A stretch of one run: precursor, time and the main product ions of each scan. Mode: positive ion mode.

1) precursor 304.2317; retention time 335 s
304.2343(51);287.2016(13);286.2046(15);267.1752(20);259.2035(23);258.2249(43);257.2242(100);257.1899(23);
205.1920(15);193.1230(23);183.1217(29);182.1472(18);177.0324(17);173.1291(22);168.1107(15);165.1299(29);
152.1158(16);135.1165(18);133.0997(19);123.1180(26);123.0963(24);109.0964(67)

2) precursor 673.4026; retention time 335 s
670.4381(20);569.7919(17);547.4019(19);360.2188(25);359.2184(58);358.2011(27);357.2042(66);356.1941(17);
355.1812(37);342.2094(25);341.1964(21);340.1952(24);339.1915(100);339.1484(23);335.2119(22);321.1786(34);
314.2377(15);228.1124(17);213.1114(21);195.0994(16);159.0787(15);103.0754(20)

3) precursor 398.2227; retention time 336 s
381.2797(32);380.3014(27);379.3062(59);373.2260(48);361.2267(32);357.2045(100);355.1500(35);353.2255(26);
349.2166(35);339.2320(35);339.1958(32);321.3242(37);320.2870(32);319.2872(37);318.2914(43);317.2771(41);
253.1567(30);216.2178(36);187.0703(39);151.0948(27);134.1031(30);90.0608(35)

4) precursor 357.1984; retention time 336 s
357.1982(100);355.2787(11);355.1850(21);341.2047(13);339.1551(13);332.3026(10);322.2488(17);321.2620(12);
317.1359(12);314.2841(21);314.2544(20);306.3700(5);303.2369(21);302.2206(11);298.8820(17);296.9334(10);
295.8531(5);239.0712(12);167.0912(11);139.1109(17);133.0589(17);113.1282(24)

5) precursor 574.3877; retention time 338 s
574.3929(100);572.3594(4);571.6547(5);510.2936(3);509.3023(3);497.3218(3);491.7938(3);428.2333(4);
423.2016(3);403.1271(3);395.2811(3);369.1707(3);340.7107(3);317.2062(3);309.1826(3);307.6831(3);
271.1876(4);259.0471(3);257.1319(5);198.1301(4);191.1250(3);133.0829(3)

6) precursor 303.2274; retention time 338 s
301.2960(37);301.2094(83);287.2035(34);284.2100(44);257.2160(31);255.2060(100);249.2650(24);245.0774(36);
201.1574(33);199.1467(65);194.1270(29);193.1154(45);185.1368(63);183.1171(30);171.1099(40);170.0691(41);
161.1332(26);151.1455(29);149.1306(24);137.1291(25);125.1306(35);108.0898(36)

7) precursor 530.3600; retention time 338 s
530.3644(100);528.4181(10);503.3564(10);497.3451(12);449.7916(13);449.3496(23);449.2678(11);437.2429(10);
412.2721(10);403.2095(17);399.1766(11);376.2404(14);365.1725(11);327.2025(16);313.0780(12);281.0551(10);
215.2096(13);212.1470(11);209.1267(20);175.1315(9);147.1005(9);103.0704(13)

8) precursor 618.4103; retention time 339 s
616.4691(95);616.4032(54);615.3749(91);589.5524(62);582.3146(58);530.3820(70);497.3447(100);490.3406(74);
472.3242(53);451.2342(73);443.1979(70);395.0255(71);387.2966(54);359.2021(71);305.1572(54);293.1895(53);
265.1570(73);243.1937(52);217.1025(80);212.1464(68);117.0850(63);97.0635(59)

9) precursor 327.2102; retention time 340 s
327.2131(100);325.1396(22);313.1767(16);311.1930(6);294.2128(10);269.1518(14);265.2531(9);250.9951(12);
245.9094(14);237.1678(16);209.0950(14);206.9839(16);205.1623(14);113.0922(13)

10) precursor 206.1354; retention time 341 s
206.1340(100);189.1218(5);152.1393(11);102.0576(12)

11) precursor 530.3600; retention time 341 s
530.3619(100);527.2916(29);511.3803(19);499.0277(19);491.2325(22);471.2808(23);452.3825(18);450.3481(37);
353.2113(28);319.2300(22);319.1274(25);315.1909(43);283.1756(25);267.1909(19);233.1163(22);228.1206(23);
225.1812(22);219.1678(21);206.1482(19);173.1183(21);129.0920(21);125.1313(19)

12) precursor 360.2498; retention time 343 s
358.2414(19);358.2146(19);344.2751(33);342.2209(27);320.2297(30);318.2973(67);318.2664(30);317.1877(33);
315.1917(100);313.0833(39);309.2380(33);299.1936(35);297.1468(18);257.2298(18);256.2203(44);255.2507(38);
255.1762(43);215.1800(25);212.2377(20);202.0719(22);195.1000(50);170.1071(38)

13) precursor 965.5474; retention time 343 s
944.5511(5);922.0147(9);907.8239(6);653.3710(16);652.3660(9);651.3690(24);649.4094(6);619.2809(6);
499.0594(6);487.2277(14);469.3378(6);465.2459(6);444.2030(6);443.1998(9);378.1991(11);378.1389(6);
339.1904(24);338.1739(35);337.1749(100);337.1301(6);333.1964(7);320.1802(5)

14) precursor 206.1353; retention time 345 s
206.1363(100);188.1335(10);170.1158(13);147.1149(6);103.0820(5);102.0549(7);76.0753(6)

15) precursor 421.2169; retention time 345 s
421.2230(11);342.2710(14);341.2646(100)

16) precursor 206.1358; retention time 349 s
206.1379(100);189.0050(6);188.1254(7);183.1799(13);165.1620(7)

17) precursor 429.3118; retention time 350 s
429.3156(100);427.2862(19);427.2457(10);408.1730(11);383.2312(11);369.1722(10);368.2560(10);367.1469(19);
357.1838(14);349.1265(13);325.2092(19);319.1821(10);309.1675(13);294.6930(11);289.2599(17);287.1974(12);
249.1183(14);243.1674(12);225.1501(16);181.0926(14);177.1057(13);157.1072(20)

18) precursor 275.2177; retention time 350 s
258.2167(12);257.2075(100);202.1872(8);201.1795(6);184.1761(11);183.1727(55);109.0977(27);95.0819(13);
75.0397(6)

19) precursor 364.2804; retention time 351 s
364.2779(11);356.1838(12);340.1984(13);335.3397(11);329.2398(15);321.2365(26);320.2290(35);319.2290(100);
308.2617(20);301.2105(12);268.2379(14);267.2190(20);215.1342(14);195.1126(15);193.1191(27);191.0987(15);
183.1371(12);164.1130(13);163.1503(17);139.0722(18);98.9810(12);96.0874(14)

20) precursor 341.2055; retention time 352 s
341.2036(100);339.2297(9);324.2001(8);323.1965(15);307.2195(6);303.2315(7);301.2162(5);269.2245(7);
261.2112(6);259.2507(11);253.1619(5);253.1032(7);205.0907(6);183.1135(13);161.0901(8);143.0096(8);
105.0322(8)

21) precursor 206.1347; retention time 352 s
188.1252(35);187.1243(87);170.1121(100);89.9369(97)

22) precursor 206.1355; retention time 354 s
206.1378(100);188.1230(6);179.0794(9);170.1107(10);159.0903(13)

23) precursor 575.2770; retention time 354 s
575.2819(100);573.3411(8);545.4191(3);525.2977(3);503.3674(3);497.4390(3);497.4039(4);496.4076(17);
496.3294(4);495.3813(20);455.3304(6);451.3700(5);426.7165(3);329.2135(3);327.1950(8);271.1805(4);
178.1160(3);177.1112(4);133.0812(5);101.0937(4);99.1157(4);89.0570(3)

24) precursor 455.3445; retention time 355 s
439.3700(23);439.3159(20);438.3419(53);437.3428(100);434.7570(25);426.3408(22);414.1910(24);391.3409(33);
379.3076(20);358.7321(19);351.2973(17);272.9533(23);253.1882(34);249.1856(23);222.1928(19);221.1866(17);
207.1719(32);201.1587(18);191.1034(17);119.0789(19);111.0822(17);109.0707(28)

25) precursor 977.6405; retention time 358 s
661.4343(8);660.4266(16);659.4260(32);382.2303(4);342.2093(19);341.2083(100)

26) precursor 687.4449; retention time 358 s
684.4258(6);611.2760(4);607.4301(5);606.4254(24);605.4244(71);591.4150(4);562.4000(10);561.3917(21);
433.1746(4);368.2743(12);321.2458(5);320.2334(16);319.2249(100);301.2089(4);273.2166(6);271.1986(4);
255.2073(4);87.0406(4)

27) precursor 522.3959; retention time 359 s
522.3986(80);479.3827(4);478.3719(14);241.2322(16);240.2307(100);133.0837(4)

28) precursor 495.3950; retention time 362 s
493.3917(12);492.3927(19);479.3723(17);478.3723(65);451.1989(13);435.2372(11);415.2775(9);355.2789(18);
283.1882(4);255.2487(49);254.2446(100);241.2314(8);240.2291(66)

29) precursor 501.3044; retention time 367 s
422.3542(23);421.3519(100);363.3068(4);239.1453(22);177.1087(6);133.0823(11)

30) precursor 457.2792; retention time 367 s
409.3145(4);392.1718(7);379.3251(7);378.3255(21);377.3242(100);369.1660(10);363.3037(4);333.1419(6);
195.1232(23);133.0867(6)

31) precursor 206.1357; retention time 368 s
206.1379(100);188.1279(33);170.1138(14);102.0493(5);76.0723(16)

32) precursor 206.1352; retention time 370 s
206.1368(100);188.1253(15);170.1190(3);160.1274(4);102.0516(3)

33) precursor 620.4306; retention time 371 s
618.0415(41);614.3335(46);605.4258(48);604.4025(43);603.4036(100);539.9952(75);483.3060(50);443.3311(45);
396.9500(40);366.2166(46);350.9498(43);331.9476(57);321.2365(39);292.9176(46);289.9405(46);277.2171(78);
231.1369(39);177.1134(52);165.0862(44);147.0804(51);133.0837(100);89.0584(90)

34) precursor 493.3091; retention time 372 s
493.3136(100);490.3022(3);457.3625(3);442.2002(3);437.3589(4);415.2739(4);411.3040(5);365.1458(5);
358.2799(4);350.2447(3);287.2572(5);261.1089(4);255.1687(3);230.1138(3);227.2022(4);214.1498(4);
197.1254(3);133.0908(3);131.0630(4);103.0734(6);101.0550(7);87.0785(3)

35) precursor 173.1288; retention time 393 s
173.1307(100);151.9536(13);149.9417(14);132.0808(25);131.0849(41)

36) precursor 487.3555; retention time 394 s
487.3579(100);485.3422(12);385.2914(1);361.2204(1);360.2138(2);359.2000(2);337.2245(1);319.1732(1);
292.2388(1);291.2544(2);291.2278(2);271.1491(1);265.1642(1);261.1334(1);247.1993(1);165.0888(2);
163.1070(1);133.0790(1);121.0615(2);117.0897(1);113.9492(1);109.0726(2)

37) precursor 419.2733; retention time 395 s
419.2753(100);417.3401(2);416.7804(2);399.2893(2);396.1791(2);358.8156(1);331.2337(2);293.1361(2);
257.2250(2);243.1609(2);239.1512(5);238.1885(1);232.0836(2);221.1549(2);217.2451(2);205.1648(2);
173.1309(2);152.0578(2);135.1095(2);133.1012(2);133.0806(4);125.1260(2)

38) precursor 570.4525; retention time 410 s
570.4596(100);568.4509(4);568.3123(5);568.1819(3);567.4354(5);554.4313(14);553.4329(35);540.3835(3);
372.2337(4);371.2336(5);327.2101(5);265.1618(3);249.1662(3);243.2250(3);229.2113(4);223.1662(3);
204.8584(4);177.1126(5);133.0837(15);101.0673(4);89.0553(5);80.0530(3)

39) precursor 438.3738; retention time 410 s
438.3777(20);423.3565(5);422.3504(26);421.3510(100);399.2081(7);394.3174(4);387.2590(5);375.1473(4);
239.1462(33);219.1719(5);187.2398(4);134.0870(6);133.0829(42);99.1123(4);89.0589(4)

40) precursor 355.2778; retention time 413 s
355.2805(100);353.2441(3);346.9312(2);332.3113(2);331.3000(17);315.3074(4);315.2819(3);313.2936(8);
310.1362(3);297.2895(2);295.0918(3);260.0802(3);197.1416(3);165.0882(2);161.0924(3);147.0804(5);
131.0900(4);113.0754(2);99.0671(3);95.0119(4)

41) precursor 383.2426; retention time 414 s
381.3260(32);366.3019(8);366.2556(12);363.3050(19);359.1866(13);342.0525(9);341.1924(16);311.2857(16);
276.9891(13);255.7962(16);232.0469(14);191.1786(15);187.0149(12);163.1190(11);148.0992(16);145.0003(8);
141.1594(9);127.1447(13);107.0682(100);89.0575(19);86.1071(14);82.0735(10)

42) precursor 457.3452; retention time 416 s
457.3466(100);455.3505(6);454.6992(3);440.3516(5);439.4091(3);439.3268(5);409.3497(6);352.3522(3);
275.1101(12);267.2065(5);249.1770(4);247.1712(5);233.1816(3);213.1709(3);205.1538(5);189.1629(4);
187.1499(3);173.1319(4);171.1082(4);135.1142(4);127.1091(3);115.0719(3)

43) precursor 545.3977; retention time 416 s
545.4033(100);542.4373(4);529.3565(4);487.3674(3);485.3289(4);485.2275(3);413.3096(4);363.1613(4);
317.2423(3);311.3004(3);305.7316(3);291.2209(3);287.1450(4);269.2495(3);247.1636(3);242.1409(3);
215.1986(4);201.1620(3);178.9900(3);155.0803(3);131.1120(5);103.0734(4)

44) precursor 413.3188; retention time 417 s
413.3213(100);411.3513(3);411.2451(4);373.2338(6);371.3554(2);369.2998(2);367.2285(2);347.8715(2);
342.1640(2);317.3113(4);286.0842(3);245.0195(2);216.1752(2);203.1734(3);201.0084(3);189.0057(3);
151.1536(1)

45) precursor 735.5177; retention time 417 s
735.5184(100);733.5408(2);733.4982(1);733.4178(1);731.5065(1);731.4684(2);708.9161(1);655.7772(1);
555.3442(2);550.7941(2);535.3005(3);373.2409(1);361.8126(1);355.1618(2);351.2347(1);341.9280(2);
295.1655(1);293.1073(2);265.0991(1);261.1109(1);244.1187(1);237.1616(1)

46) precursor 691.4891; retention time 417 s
691.4922(100);689.4513(2);662.4829(1);576.4354(1);573.2957(2);566.3436(2);515.3282(1);505.2127(1);
496.4042(1);491.3051(1);452.1985(2);317.8614(1);283.0312(2);278.0863(1);203.1767(1);201.1242(1);
193.0449(3);133.0842(2);117.0871(1);115.0736(1);96.9197(1);83.0863(2)

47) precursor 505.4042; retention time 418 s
503.3746(8);503.3365(13);503.3012(10);502.3859(24);490.4095(7);427.2631(5);402.7630(6);383.2750(4);
371.2665(4);296.2909(5);289.2355(5);254.2438(4);251.1724(6);227.1978(4);217.2019(6);217.1607(5);
185.0927(6);177.1094(9);176.1252(6);145.1202(100);137.1277(6);103.0738(5)

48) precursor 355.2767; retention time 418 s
355.2800(100);350.3195(2);349.3144(2);344.1066(1);337.3006(2);333.2996(2);331.3043(15);313.2882(5);
311.2691(1);295.2703(2);275.7318(1);273.0744(2);272.8707(2);251.3017(1);222.2262(1);163.1041(3);
143.0806(1);140.0872(2);115.0713(2);109.0441(2);101.0415(2);95.0895(2)

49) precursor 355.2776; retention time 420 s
355.2810(100);333.2882(5);332.3029(6);331.3005(18);318.2113(6);314.3106(5);313.2984(4);313.2413(4);
313.1472(5);285.1645(3);276.0908(6);267.1578(4);264.1113(3);229.1517(3);211.1218(7);202.9806(5);
177.1315(10);154.1658(9);147.0794(7);131.0858(5);129.0905(6);85.0975(4)

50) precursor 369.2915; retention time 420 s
369.2952(100);367.2470(14);367.1917(6);367.1640(5);353.1973(4);351.2656(7);350.3156(5);350.2554(7);
346.1665(5);334.2112(5);327.2152(4);326.2168(6);325.3223(5);324.3254(6);323.2373(4);323.1909(4);
321.1584(3);305.2321(3);233.1483(6);227.0590(6);204.1540(6);151.1097(4)

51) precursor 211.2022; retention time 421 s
211.2039(92);137.1312(33);127.1477(27);123.1120(35);113.1312(34);95.0847(70);85.0966(100)

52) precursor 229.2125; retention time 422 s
229.2119(100);223.9812(10);187.1650(22);156.9774(14);149.1301(16)

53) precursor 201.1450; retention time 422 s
201.1437(100);182.9579(15);148.9749(18);145.1195(19);127.1065(13);123.1120(18);77.0336(3)

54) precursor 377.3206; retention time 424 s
377.3231(100);361.3210(3);361.2191(7);316.2850(18);292.1474(12);289.2794(13);281.1069(11);201.9789(11);
196.1223(12);195.1237(50);133.0855(19);131.0847(9);89.0572(26)

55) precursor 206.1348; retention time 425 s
206.1369(100);187.1135(12);124.0740(16);102.0517(5)

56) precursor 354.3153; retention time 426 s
354.3150(100);338.3386(10);333.2982(5);332.3080(17);331.3004(48);313.2914(26);277.1727(6);273.2141(7);
272.9759(7);267.2501(5);245.2199(5);241.1618(8);175.1439(7);167.1055(6);143.0897(6);140.0826(8);
131.0848(7);120.0427(7);109.0994(11);107.9644(7);99.1157(6);99.0602(22)

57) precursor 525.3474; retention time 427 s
525.3495(100);522.3519(6);499.3415(6);476.2882(8);467.3249(9);449.2632(7);447.2534(8);442.3306(7);
317.2693(9);304.7104(6);295.2645(6);273.2395(9);272.9572(7);265.1702(7);229.1261(9);185.1831(7);
172.1171(7);145.1229(6);143.1121(6);133.0872(7);121.0968(6);89.0563(10)

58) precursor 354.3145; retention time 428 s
354.3148(100);352.3546(5);352.3129(8);344.1826(5);338.3354(8);337.3107(5);333.3157(7);332.2985(5);
331.3022(50);314.2976(7);313.2909(25);311.2758(7);228.1194(7);161.0915(7);151.1489(7);147.0814(5);
141.1673(9);113.0752(6);101.0417(6);99.0622(10);97.0452(11);77.0017(6)

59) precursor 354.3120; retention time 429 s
332.3081(9);331.3004(100);315.1913(15);313.2851(41);313.1425(14);286.1804(15);272.2364(12);271.2510(9);
253.2784(10);253.1956(11);252.2772(11);251.2610(16);229.0394(14);228.1264(11);217.0340(14);184.9455(17);
155.0582(21);113.0723(12);101.0401(26);100.0632(10);99.0628(14);90.0517(13)

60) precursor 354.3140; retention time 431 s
354.3158(77);349.3153(20);338.3575(12);333.3119(12);332.2967(27);331.2964(100);330.1630(12);314.2902(16);
313.3094(25);312.1442(17);311.1434(28);296.2736(13);293.1819(12);241.0709(17);223.1033(18);169.0242(13);
147.0793(26);129.0732(16);117.0696(15);113.0767(29);103.0541(16);95.0894(13)

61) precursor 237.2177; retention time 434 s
237.2203(100);220.2141(13);219.2071(16);196.1077(8);169.0526(8);163.1475(5);151.1450(7);137.9589(4);
137.1392(7);135.1137(6)

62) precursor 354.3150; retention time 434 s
339.1974(18);332.3232(25);331.2972(100);313.2902(47);313.2573(19);311.1806(24);263.2272(20);241.0834(22);
240.0501(18);237.1824(26);230.0214(20);202.0207(22);195.1553(30);184.0404(20);170.1033(25);147.0856(18);
145.1020(22);127.0896(19);113.0757(66);111.1233(28);101.0398(21);77.0032(25)

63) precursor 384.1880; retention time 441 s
384.1909(100);382.3313(6);382.2354(2);368.2641(4);367.2776(3);361.2066(3);349.2615(3);345.2559(3);
341.2602(4);340.2416(3);339.2295(1);300.1420(2);273.0602(5);272.0666(10);267.1935(3);216.0175(4);
206.1362(3);196.8660(3);145.1338(5);109.0655(4);87.0410(3);79.0181(4)

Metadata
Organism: Homo sapiens
MS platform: maXis
Study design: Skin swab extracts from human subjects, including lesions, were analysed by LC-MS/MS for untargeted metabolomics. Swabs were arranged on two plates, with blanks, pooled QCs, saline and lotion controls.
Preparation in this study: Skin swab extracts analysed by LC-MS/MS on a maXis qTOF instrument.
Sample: material: skin swab extract
Dataset: skin swabs
Keywords: skin swabs, lesions
Repository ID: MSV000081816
